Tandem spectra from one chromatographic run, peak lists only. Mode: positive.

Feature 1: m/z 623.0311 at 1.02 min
ProductMz|abundance
623.0320|100
540.0045|98
477.9899|40
558.0155|33
475.9938|23
393.9690|23
455.9865|17
541.0095|16
413.9774|16
415.9713|13
331.9520|13
351.9593|8
289.9425|7
457.9824|6

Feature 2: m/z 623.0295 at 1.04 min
ProductMz|abundance
540.0056|100
623.0312|97
477.9880|39
558.0146|31
393.9684|25
475.9898|21
455.9846|21
415.9721|15
541.0062|14
413.9758|13
331.9520|12
351.9601|7
289.9419|7
353.9549|7

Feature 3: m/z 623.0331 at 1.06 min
ProductMz|abundance
623.0305|100
540.0043|95
477.9877|37
558.0160|33
475.9910|24
393.9683|20
455.9866|18
413.9738|14
415.9704|13
331.9518|11
541.0060|11
351.9597|7
457.9793|6
289.9427|6

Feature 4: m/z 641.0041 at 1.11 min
ProductMz|abundance
602.0187|100
641.0052|10
518.0081|7
539.9485|5
582.0404|5
603.0244|5
407.8736|4
465.8612|4
539.9989|4

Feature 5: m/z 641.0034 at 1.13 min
ProductMz|abundance
602.0193|100
603.0393|17
582.0204|13
540.0073|8
453.9937|6
285.9396|6
583.0309|6
520.9963|6
148.1126|5
578.0524|5
339.1825|5

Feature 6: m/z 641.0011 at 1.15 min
ProductMz|abundance
602.0217|100
603.0333|16
540.0048|13
640.9991|11
520.0034|10
320.9716|7
517.9911|7
393.9615|7
455.9879|7
537.9935|6
483.4670|6
581.9483|6
268.9835|6
619.9666|6

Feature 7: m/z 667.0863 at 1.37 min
ProductMz|abundance
622.0277|100
623.0456|15
540.0032|10
602.0170|5
477.9864|4
455.9997|3
621.9592|3
624.0137|3

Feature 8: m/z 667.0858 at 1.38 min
ProductMz|abundance
622.0264|100
623.0475|16
540.0083|12
558.0244|8
602.0219|6
393.9485|6
624.0340|6
621.9254|5
370.9692|4
621.8713|3
499.9845|3

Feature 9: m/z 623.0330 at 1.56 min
ProductMz|abundance
540.0070|100
623.0327|97
477.9896|41
558.0172|34
475.9926|27
393.9711|22
455.9870|21
413.9769|15
415.9726|14
541.0088|14
331.9532|13
351.9604|9
289.9435|7
457.9830|7

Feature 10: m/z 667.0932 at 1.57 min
ProductMz|abundance
622.0299|100
540.0095|18
623.0356|11
621.9391|7
558.0193|5
271.1306|5
477.9999|4
478.9610|4
273.0328|4
624.0249|4
455.9864|4
478.9979|4
351.9461|3
600.6296|3

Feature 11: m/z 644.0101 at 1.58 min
ProductMz|abundance
602.0193|100
644.0131|74
603.0280|23
582.0045|17
640.9702|13
393.9679|10
604.0091|9
330.9007|9
520.0028|9
540.0143|9
372.9434|8
477.9860|8
579.9710|8
455.9995|8

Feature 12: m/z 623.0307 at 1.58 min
ProductMz|abundance
623.0344|100
540.0068|93
477.9894|44
558.0177|33
393.9702|22
475.9947|20
455.9873|18
413.9771|14
415.9724|13
331.9530|11
541.0107|11
351.9607|7
289.9428|7
457.9840|5

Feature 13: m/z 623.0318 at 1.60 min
ProductMz|abundance
623.0323|100
540.0055|93
477.9888|39
558.0157|32
475.9907|25
393.9698|18
455.9866|18
413.9754|14
415.9733|14
331.9520|12
541.0081|12
351.9573|8
457.9848|7
289.9429|6

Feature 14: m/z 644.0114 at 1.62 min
ProductMz|abundance
644.0085|100
602.0209|79
603.0179|27
639.9785|14
641.0005|12
435.9786|9
454.0007|8
604.0122|8
599.9890|8
248.9742|8
417.9556|7
393.9768|7
583.0112|7
336.9482|7

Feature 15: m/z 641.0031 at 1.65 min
ProductMz|abundance
602.0224|100
603.0217|14
540.0040|10
581.9348|7
582.0220|5
601.9314|5
538.0079|5
434.8770|5
302.1324|5
508.0032|5
501.0074|4
457.9308|4
387.1133|4
583.0159|4

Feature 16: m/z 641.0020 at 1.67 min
ProductMz|abundance
602.0216|100
603.0215|21
582.0135|15
518.0131|6
538.0167|5
540.0188|5
602.9648|4
637.9940|4
622.0332|4

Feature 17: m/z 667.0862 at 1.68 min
ProductMz|abundance
622.0267|100
623.0339|18
540.0043|11
558.0203|5
476.0048|4
602.0239|4
289.9434|4
624.0345|4
290.0242|3
438.6945|3

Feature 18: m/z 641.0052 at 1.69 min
ProductMz|abundance
602.0239|100
603.0215|12
582.0229|12
641.0137|10
455.9988|7
518.0070|6
540.0011|5
287.9449|5
288.9396|4
561.9841|4
393.9876|4
521.9908|4
311.9533|4
290.9255|4

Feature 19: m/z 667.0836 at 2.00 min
ProductMz|abundance
622.0272|100
540.0021|13
623.0278|10
582.0308|6
475.9876|6
292.9437|5
621.9460|4
624.0347|4
455.9775|4
477.9922|4
558.0161|4
413.9702|3
559.0090|3

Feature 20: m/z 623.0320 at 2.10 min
ProductMz|abundance
540.0054|100
623.0319|89
477.9885|41
558.0165|31
475.9920|22
455.9861|20
393.9699|20
415.9703|14
541.0084|13
413.9744|13
331.9522|11
351.9603|8
289.9435|8
457.9813|6

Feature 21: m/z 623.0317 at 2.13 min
ProductMz|abundance
540.0058|100
623.0319|92
477.9887|41
558.0170|33
475.9946|22
393.9704|20
455.9871|20
415.9723|15
413.9781|13
331.9529|13
541.0096|12
457.9836|8
351.9583|8
289.9427|6

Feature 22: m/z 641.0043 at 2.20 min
ProductMz|abundance
602.0187|100
601.9635|20
603.0212|17
518.0115|9
582.0260|7
539.9969|6
519.9894|6
604.0329|6
320.9904|6
583.0157|6
622.0332|5
497.9886|5
268.9183|4
267.0079|4

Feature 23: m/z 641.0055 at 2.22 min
ProductMz|abundance
602.0233|100
603.0351|23
641.0007|17
518.0089|10
540.0225|9
562.0052|7
582.0145|7
637.9720|7
617.9567|6
287.9496|4
601.9341|4
477.9847|4
479.9735|4
407.9694|4

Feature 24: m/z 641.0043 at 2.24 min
ProductMz|abundance
602.0232|100
603.0197|14
582.0074|9
540.0005|8
641.0057|6
477.9915|5
562.0196|5
622.0532|5
373.9534|5
518.0029|4
99.9924|4
371.9583|4
455.9766|3
288.9109|3

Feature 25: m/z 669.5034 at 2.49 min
ProductMz|abundance
622.0287|100
623.0440|20
540.0211|16
602.0240|14
477.9836|7
414.9738|6
603.0110|6
242.1538|6
348.0049|6
310.9545|5
333.9465|5
443.7599|5
334.0354|5
466.9155|5

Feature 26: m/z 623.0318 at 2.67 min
ProductMz|abundance
540.0059|100
623.0319|83
477.9880|40
558.0162|31
475.9914|23
393.9702|22
455.9862|17
415.9702|15
413.9748|14
541.0092|12
331.9526|12
351.9586|9
289.9430|8
457.9801|7

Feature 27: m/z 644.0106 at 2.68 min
ProductMz|abundance
602.0226|100
644.0079|69
601.9704|14
637.9788|12
539.9889|11
518.0057|8
169.0107|8
393.9519|8
302.2377|7
276.9819|7
455.9916|7
168.0064|7
414.9715|7
603.0145|7

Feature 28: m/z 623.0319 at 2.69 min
ProductMz|abundance
540.0057|100
623.0320|95
477.9885|39
558.0163|38
393.9706|25
475.9940|22
455.9870|22
415.9709|16
413.9752|16
541.0088|12
331.9532|11
351.9597|9
289.9429|8
457.9811|6

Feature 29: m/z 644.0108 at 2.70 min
ProductMz|abundance
602.0233|100
644.0081|62
603.0312|25
518.0007|17
601.9645|14
393.9608|12
477.9785|11
582.0142|11
522.0165|10
538.0281|10
435.9923|8
520.0084|7
120.9777|7
542.0076|7

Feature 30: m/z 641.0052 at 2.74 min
ProductMz|abundance
602.0203|100
603.0298|16
582.0140|7
518.0192|5
520.0134|5
637.9734|5
309.1626|4
320.2739|4
443.0952|4
539.9993|4
479.9869|4
228.9722|3
330.9148|3
622.0269|3

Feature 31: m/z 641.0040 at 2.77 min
ProductMz|abundance
602.0265|100
603.0255|14
540.0018|14
582.0102|5
494.0326|5
325.0737|4
455.9838|4
500.9191|4
212.0922|4
562.0161|4
346.9124|3
353.9677|3
635.4536|3
301.0284|3

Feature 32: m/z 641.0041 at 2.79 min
ProductMz|abundance
602.0276|100
603.0176|15
641.0097|15
582.0241|13
540.0084|11
601.9447|10
517.9867|6
538.0173|6
602.9558|5
393.9650|5
520.0009|5
622.0283|5
581.9648|5
637.9637|4

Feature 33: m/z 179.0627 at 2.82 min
ProductMz|abundance
179.0637|100
136.0222|87
164.0395|69
135.0120|13
137.0182|9
166.0395|8
138.0170|8
163.0344|7
149.9957|7
174.9774|5
110.0378|5
163.0062|5
138.9888|5
123.0162|5

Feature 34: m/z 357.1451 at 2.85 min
ProductMz|abundance
293.1447|100
223.0677|61
210.0578|53
294.1608|17
150.0871|14
208.0959|12
224.0738|9
167.0420|9
266.1173|8
110.0190|8
178.0266|7
136.0751|6
275.1362|6
231.0547|6

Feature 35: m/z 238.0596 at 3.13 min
ProductMz|abundance
159.0650|100
181.0435|12
98.9756|10
160.0682|9
173.0125|6
116.9878|5
134.9961|5
158.9974|4
117.0554|4
153.0065|4
233.0344|3

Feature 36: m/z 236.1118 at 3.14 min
ProductMz|abundance
159.0653|100
98.9737|20
134.9954|13
159.0385|7
191.0259|6
116.9859|5
161.0691|5
147.0242|5
177.0668|5
153.0093|4
173.0058|4

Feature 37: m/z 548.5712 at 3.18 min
ProductMz|abundance
159.0652|100
317.0542|16
160.0656|9
195.1158|8
275.0479|8
334.2218|4
152.1026|4
441.0366|4
117.0477|4
117.0654|4
156.1058|3
348.9731|3
466.1860|3
201.0129|3

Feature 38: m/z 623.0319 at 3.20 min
ProductMz|abundance
540.0054|100
623.0329|90
477.9883|39
558.0161|34
475.9933|22
393.9704|22
455.9873|18
413.9745|14
415.9720|14
541.0079|13
331.9528|11
351.9594|9
289.9424|8
457.9838|6

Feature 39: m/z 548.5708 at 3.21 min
ProductMz|abundance
159.0657|100
160.0715|13
317.0517|8
173.1336|7
204.1421|6
98.0637|6
546.3372|6
223.1417|6
515.7039|5
167.1053|5
207.0755|5
542.8391|5
378.2442|5
124.0728|5

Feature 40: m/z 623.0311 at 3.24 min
ProductMz|abundance
540.0038|100
623.0295|85
477.9864|41
558.0145|36
393.9690|24
455.9854|23
475.9931|22
413.9753|16
415.9709|13
331.9526|12
541.0061|12
351.9596|10
289.9434|8
457.9825|7

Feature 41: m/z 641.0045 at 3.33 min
ProductMz|abundance
602.0226|100
156.0996|30
603.0308|18
164.1079|15
195.1158|15
582.0101|14
157.0992|11
468.2875|9
638.3928|9
641.0031|8
128.0688|8
159.0621|7
371.1958|7
112.0740|7

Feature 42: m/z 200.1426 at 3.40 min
ProductMz|abundance
170.0956|100
200.1433|95
171.1031|41
157.0894|12
143.0715|10
172.1107|10
175.0617|8
158.0589|5

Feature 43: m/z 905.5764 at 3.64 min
ProductMz|abundance
283.1028|100
284.1107|14
644.0122|11
902.3475|10
887.8895|9
901.2484|9
881.9119|9
902.8053|8
896.2861|8
156.1028|8
615.3730|7
786.4549|7
782.0137|7
195.1167|7

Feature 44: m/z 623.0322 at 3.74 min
ProductMz|abundance
540.0067|100
623.0319|84
477.9887|40
558.0175|36
393.9696|27
475.9928|26
455.9869|21
415.9720|15
331.9526|14
413.9774|14
541.0110|12
351.9586|9
289.9431|8
457.9821|6

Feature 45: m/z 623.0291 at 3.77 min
ProductMz|abundance
540.0030|100
623.0289|94
477.9852|40
558.0132|37
475.9902|26
393.9669|23
455.9833|19
413.9726|15
541.0034|13
415.9676|12
331.9519|12
351.9569|9
289.9396|7
457.9814|5

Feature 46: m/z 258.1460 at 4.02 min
ProductMz|abundance
258.1494|100
215.0941|96
216.0991|21
157.0902|9
184.0811|8
156.0806|4
215.0507|3
156.9991|3
202.0800|3
243.1246|3
161.1431|3

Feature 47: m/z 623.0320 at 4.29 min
ProductMz|abundance
540.0081|100
623.0336|85
477.9908|41
558.0177|35
475.9962|25
393.9703|24
455.9888|20
413.9771|17
415.9726|14
331.9536|12
541.0086|11
351.9604|8
289.9437|7
457.9828|7

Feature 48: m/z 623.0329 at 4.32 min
ProductMz|abundance
540.0056|100
623.0320|84
477.9885|45
558.0154|37
475.9943|24
393.9700|24
455.9858|20
415.9732|16
413.9756|16
541.0079|13
331.9530|11
351.9572|9
289.9417|9
457.9842|6

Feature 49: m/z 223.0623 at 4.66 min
ProductMz|abundance
207.0314|100
209.0131|87
190.9994|40
211.0101|24
180.9800|17
210.0080|16
169.0161|16
156.9957|15
178.1298|15
208.0349|15
150.1055|15
137.0906|14
183.0620|14
118.0818|14

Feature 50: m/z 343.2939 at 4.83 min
ProductMz|abundance
240.2303|100
241.2337|18
183.1768|11
242.2293|3

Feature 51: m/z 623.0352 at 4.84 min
ProductMz|abundance
540.0040|100
623.0298|86
477.9876|41
558.0158|33
475.9913|24
393.9682|24
455.9856|20
413.9771|13
415.9718|13
331.9525|11
541.0085|11
351.9583|9
289.9425|9
353.9556|6

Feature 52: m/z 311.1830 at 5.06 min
ProductMz|abundance
209.1163|100
191.1075|17
210.1151|16
237.1086|16
163.1110|10
181.1249|9
111.0426|9
105.0681|5
164.1161|5
153.0490|5
180.0555|5
227.0814|4
125.0604|4
203.0327|4

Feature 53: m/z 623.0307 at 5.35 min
ProductMz|abundance
540.0034|100
623.0296|93
477.9873|40
558.0146|35
393.9684|24
475.9926|22
455.9857|20
413.9741|15
415.9702|14
331.9524|12
541.0078|11
351.9582|8
457.9821|6
289.9416|6

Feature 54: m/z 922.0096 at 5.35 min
ProductMz|abundance
922.0109|100
341.1314|19
190.9532|9
359.1384|7
213.9687|6
342.1306|4
311.1174|3
323.1191|3
195.9560|3
789.9865|2
509.3218|2
527.3288|2
421.0936|2
154.9276|2

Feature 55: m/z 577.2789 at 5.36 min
ProductMz|abundance
311.1201|100
142.9376|41
312.1183|13
313.1212|11
329.1320|8
352.1546|5
149.0991|4
147.0617|4
353.1068|3
295.1820|3
329.0903|3

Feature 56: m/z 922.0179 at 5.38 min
ProductMz|abundance
922.0052|100
341.1263|19
190.9518|9
359.1318|8
213.9681|8
342.1323|7
208.9654|4
343.1231|4
311.1309|4
323.1137|4
305.1054|3
509.3144|3
364.1321|2
790.0032|2

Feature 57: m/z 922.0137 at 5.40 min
ProductMz|abundance
922.0151|100
341.1274|19
311.1224|8
190.9532|7
359.1423|6
491.3038|4
208.9615|3
213.9696|3
342.1311|3
167.1053|3
191.1467|3
343.1164|3
109.0927|2
911.1988|2

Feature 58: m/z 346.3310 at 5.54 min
ProductMz|abundance
284.2923|100
346.3302|77
285.2963|25
102.0947|13
119.0846|9
328.3214|8
215.1788|7
190.9534|6
197.1324|5
240.2684|5
133.1016|4
111.1189|4
145.0986|4
229.1941|4

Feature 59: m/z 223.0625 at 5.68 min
ProductMz|abundance
207.0334|100
190.9970|69
209.0147|60
190.9669|54
149.0157|42
142.9931|30
208.0277|30
179.9634|29
180.9981|29
192.9454|28
156.0174|27
189.0217|26
159.0652|24
169.0267|24

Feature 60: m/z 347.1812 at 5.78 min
ProductMz|abundance
347.1812|100
190.9562|17
291.1127|9
197.0118|8
195.0285|7
255.2439|7
134.0152|7
121.1013|7
147.1142|6
207.0938|6
304.9022|6
312.9799|6
203.0223|6
145.0996|5

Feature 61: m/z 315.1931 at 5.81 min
ProductMz|abundance
187.1108|100
188.1133|19
213.1262|14
171.0790|13
199.1121|12
227.1403|12
315.1950|9
147.0797|5
209.1316|5
200.1178|4
173.0934|4
269.1882|4
131.0831|3
145.0654|3

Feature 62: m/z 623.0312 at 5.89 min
ProductMz|abundance
540.0043|100
623.0297|98
477.9861|42
558.0154|37
393.9686|27
455.9853|25
475.9908|24
413.9742|17
331.9528|16
415.9686|15
351.9583|14
541.0050|13
289.9421|8
457.9814|7

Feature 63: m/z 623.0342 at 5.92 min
ProductMz|abundance
540.0046|100
623.0317|94
477.9880|42
558.0173|31
475.9927|24
393.9689|20
455.9861|19
413.9737|13
541.0071|13
415.9703|11
331.9518|8
289.9431|7
351.9565|7
478.9811|6

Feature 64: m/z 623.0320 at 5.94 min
ProductMz|abundance
540.0056|100
623.0313|90
477.9894|47
558.0157|32
475.9921|29
455.9876|26
393.9681|25
413.9739|16
415.9707|16
541.0090|14
331.9513|13
351.9576|11
289.9418|8
457.9868|8

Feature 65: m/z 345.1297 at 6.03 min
ProductMz|abundance
149.0226|100
303.0820|60
345.1315|15
304.0811|8
245.0773|6

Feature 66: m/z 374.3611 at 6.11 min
ProductMz|abundance
312.3243|100
374.3611|85
313.3275|17
190.9534|13
172.9393|7
314.3326|5
356.3463|5
136.9221|4
102.0926|4
268.3017|4
154.9352|3
103.0911|3
208.9627|3

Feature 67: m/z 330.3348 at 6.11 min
ProductMz|abundance
330.3347|100
312.3258|23
286.3128|8
190.9510|4
115.0317|4
136.0241|3
107.0813|3
102.0901|3
249.1065|3
100.0846|3
158.0918|2
172.9442|2
108.0926|2
157.1065|2

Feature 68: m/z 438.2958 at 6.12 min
ProductMz|abundance
266.2825|100
284.2937|19
267.2861|18
155.0096|12
339.1505|5
285.2901|4
371.1911|4
174.9755|4
365.2596|4
266.2334|4
112.1234|3
251.1368|3
194.1383|3

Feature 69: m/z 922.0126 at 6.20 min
ProductMz|abundance
922.0208|100
453.2932|22
512.3572|17
184.0720|9
371.2150|9
572.3114|8
365.1221|7
307.2186|7
216.9285|7
220.9328|7
528.1267|7
574.3529|6
226.1213|6
454.2476|6

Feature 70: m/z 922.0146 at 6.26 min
ProductMz|abundance
922.0081|100
365.1353|13
206.9782|5
424.9938|5
492.9007|4
149.1383|4
539.0801|4
304.1048|4
237.0149|4
105.0358|4
306.1194|4
296.1564|4
264.0034|3
311.0627|3

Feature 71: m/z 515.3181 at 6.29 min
ProductMz|abundance
515.3156|100
381.0977|4
203.0512|4
154.0822|3
257.1049|3
366.1441|3
130.9792|3
237.0341|3
99.0438|3
145.1039|3
351.9559|3
321.0703|3
228.9304|3
237.1599|3

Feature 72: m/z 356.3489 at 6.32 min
ProductMz|abundance
356.3516|100
106.0867|8
102.0935|6
338.3016|6
291.0913|6
137.1344|5
246.9167|5
218.0828|5
338.2593|5
167.1254|5
261.1075|5
149.0260|5

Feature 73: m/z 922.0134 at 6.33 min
ProductMz|abundance
922.0102|100
677.9858|15
789.9996|8
119.0857|7
137.0571|7
217.2010|6
644.0179|6
647.1075|6
767.3876|6
365.1222|6
316.1944|5
840.5721|5
193.0302|5
508.0398|5

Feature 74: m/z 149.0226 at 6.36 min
ProductMz|abundance
149.0234|100
121.0294|89
111.0498|4
108.0221|3
121.0020|3

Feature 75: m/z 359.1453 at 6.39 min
ProductMz|abundance
359.1439|100
149.0216|27
301.1383|18
275.1540|17
303.0813|14
245.0793|8
276.1534|5
257.1396|4
293.1654|4
131.0846|3
163.0757|3
105.0352|3
239.1331|3
304.0875|3

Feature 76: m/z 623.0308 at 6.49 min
ProductMz|abundance
540.0048|100
623.0317|88
477.9874|36
558.0153|29
393.9687|25
475.9924|23
455.9859|21
415.9710|16
413.9765|15
331.9504|12
541.0082|10
351.9587|9
289.9435|7
274.9310|6

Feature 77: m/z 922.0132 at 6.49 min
ProductMz|abundance
922.0120|100
301.1399|73
302.1476|10
303.1508|6
317.0855|6
242.1464|6
184.0510|6
414.3343|5
243.0976|5
257.1349|5
587.0168|5
147.1198|5
149.0957|4
193.9995|4

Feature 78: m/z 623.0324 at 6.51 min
ProductMz|abundance
540.0047|100
623.0309|91
477.9872|45
558.0174|35
393.9690|25
475.9927|24
455.9847|23
413.9731|17
415.9721|15
541.0071|13
331.9529|10
351.9590|9
289.9437|7
457.9796|6

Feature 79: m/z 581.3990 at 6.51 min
ProductMz|abundance
184.0731|100
171.1156|14
197.1325|13
203.1432|10
157.0975|10
173.1318|9
209.1325|9
158.1093|9
137.0996|8
159.1152|8
185.0755|8
184.1185|8
195.1168|8
207.1387|7

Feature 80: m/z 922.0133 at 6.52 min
ProductMz|abundance
922.0096|100
301.1388|37
302.1461|21
303.2482|5
331.2083|5
245.1383|5
295.1240|5
453.7372|5

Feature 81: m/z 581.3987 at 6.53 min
ProductMz|abundance
184.0727|100
489.3439|13
169.1001|10
221.1492|10
184.1269|9
157.0999|8
209.1262|8
198.1382|8
210.1315|8
165.0918|7
151.0704|7
263.1526|7
119.0836|7
285.1841|7

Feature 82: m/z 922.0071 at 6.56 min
ProductMz|abundance
922.0151|100
301.1400|23
188.1219|7
302.1477|6
222.0843|6
451.2708|6
203.1455|5
199.9882|5
291.1889|5
185.1330|4
329.1935|4
558.7318|4
296.1512|4

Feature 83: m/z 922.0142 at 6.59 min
ProductMz|abundance
922.0171|100
301.1347|14
302.1460|7
677.9493|7
790.0105|6
175.0425|6
462.2857|5
104.1079|5
303.1465|5
184.0736|5
727.3162|5
415.1845|5
423.1535|5
319.1679|5

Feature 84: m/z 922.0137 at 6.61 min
ProductMz|abundance
922.0081|100
301.1319|8
373.1708|7
470.3254|6
227.0672|6
308.8213|6
790.0019|6
159.0755|6
241.1221|6
544.1260|6
662.1887|5
334.1498|5
453.9347|5
531.2272|5

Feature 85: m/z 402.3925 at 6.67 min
ProductMz|abundance
402.3918|100
340.3546|76
341.3654|16
384.3859|11
102.0923|8
296.3346|5
341.3063|5
150.1105|3
159.9734|3
334.9314|3
296.2045|3
260.9403|3
323.2036|3
342.3299|3

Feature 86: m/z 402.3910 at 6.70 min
ProductMz|abundance
340.3542|100
402.3887|93
341.3528|20
247.9264|10
117.9600|10
106.0716|9
384.3481|9
197.1521|8
395.9657|8
115.9555|7
125.0940|7
340.2913|6
384.3976|6
160.9525|6

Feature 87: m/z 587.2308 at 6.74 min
ProductMz|abundance
587.2248|100
511.2094|27
483.2121|25
527.2014|18
543.2338|17
484.2242|12
482.2024|10
528.2059|9
512.2141|8
455.2244|7
544.2401|7
485.2213|7
513.2097|6
500.2092|6

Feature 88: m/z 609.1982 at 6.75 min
ProductMz|abundance
549.1770|100
550.1771|53
184.0723|47
532.1726|22
551.1748|21
533.1782|18
534.1765|10
609.1928|9
591.1984|8
567.1818|7
592.1866|6
552.1713|6
330.1376|6
477.1933|6

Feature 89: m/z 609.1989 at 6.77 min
ProductMz|abundance
184.0729|100
549.1746|80
550.1817|74
551.1687|26
532.1723|22
533.1839|18
609.1924|18
591.1954|12
522.1855|12
534.1854|11
504.1775|10
185.0748|9
505.1981|9
563.1917|8

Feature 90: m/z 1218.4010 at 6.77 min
ProductMz|abundance
549.1760|100
550.1780|95
609.2009|65
591.1860|54
610.2068|41
551.1796|35
533.1841|32
611.1995|26
534.1862|21
593.1910|19
532.1730|18
592.2012|18
567.1865|16
627.2056|14

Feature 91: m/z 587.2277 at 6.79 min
ProductMz|abundance
587.2354|100
511.2180|28
527.2199|15
483.2204|14
512.2243|11
543.2576|11
484.2349|10
500.2234|10
528.2258|9
481.2116|8
311.2553|7
455.2280|7
544.2507|7
482.2130|7

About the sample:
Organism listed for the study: Coral
Instrument: Q Exactive
Dataset: Coral Organelles
Keywords: Coral, non-targted metabolomics
